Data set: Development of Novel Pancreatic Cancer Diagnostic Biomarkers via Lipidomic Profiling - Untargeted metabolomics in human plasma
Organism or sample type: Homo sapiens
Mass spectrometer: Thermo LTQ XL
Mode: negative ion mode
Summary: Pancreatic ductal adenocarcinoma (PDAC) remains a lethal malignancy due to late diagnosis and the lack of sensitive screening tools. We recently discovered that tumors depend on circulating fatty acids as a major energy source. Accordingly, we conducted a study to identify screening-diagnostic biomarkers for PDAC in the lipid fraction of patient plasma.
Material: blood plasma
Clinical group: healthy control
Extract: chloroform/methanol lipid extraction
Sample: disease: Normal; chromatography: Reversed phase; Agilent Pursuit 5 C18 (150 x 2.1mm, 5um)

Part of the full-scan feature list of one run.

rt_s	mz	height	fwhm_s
138	221.8	1.0e5	16
139	257.8	1.8e5	24
139	255.8	1.7e5	25
145	164.9	1.6e5	61
149	141.0	6.5e4	6
152	105.0	2.1e5	72
152	232.9	8.0e4	39
159	267.1	8.2e4	5
161	91.0	6.3e5	4
161	160.9	9.8e4	15
161	141.0	9.3e4	27
165	170.9	1.8e5	34
170	265.1	1.5e5	9
173	91.0	3.7e5	3
173	181.0	3.0e5	25
173	175.0	2.9e5	56
173	233.2	1.7e5	7
173	238.9	1.4e5	52
173	213.0	1.4e5	71
173	242.9	1.2e5	40
173	228.9	8.3e4	44
173	169.0	8.1e4	51
173	297.2	7.7e4	8
180	215.2	1.1e5	7
183	173.1	7.5e4	34
183	159.0	7.3e4	41
185	321.2	1.5e5	8
185	405.2	6.1e4	4
189	239.1	1.3e5	12
192	311.2	2.5e5	13
198	454.3	8.4e4	3
199	391.3	5.4e6	7
199	427.3	1.0e6	6
199	459.3	3.4e5	7
199	429.3	3.1e5	6
199	449.3	2.0e5	7
201	113.0	1.4e6	76
201	91.0	3.4e5	9
201	325.2	3.4e5	10
201	395.2	2.0e5	6
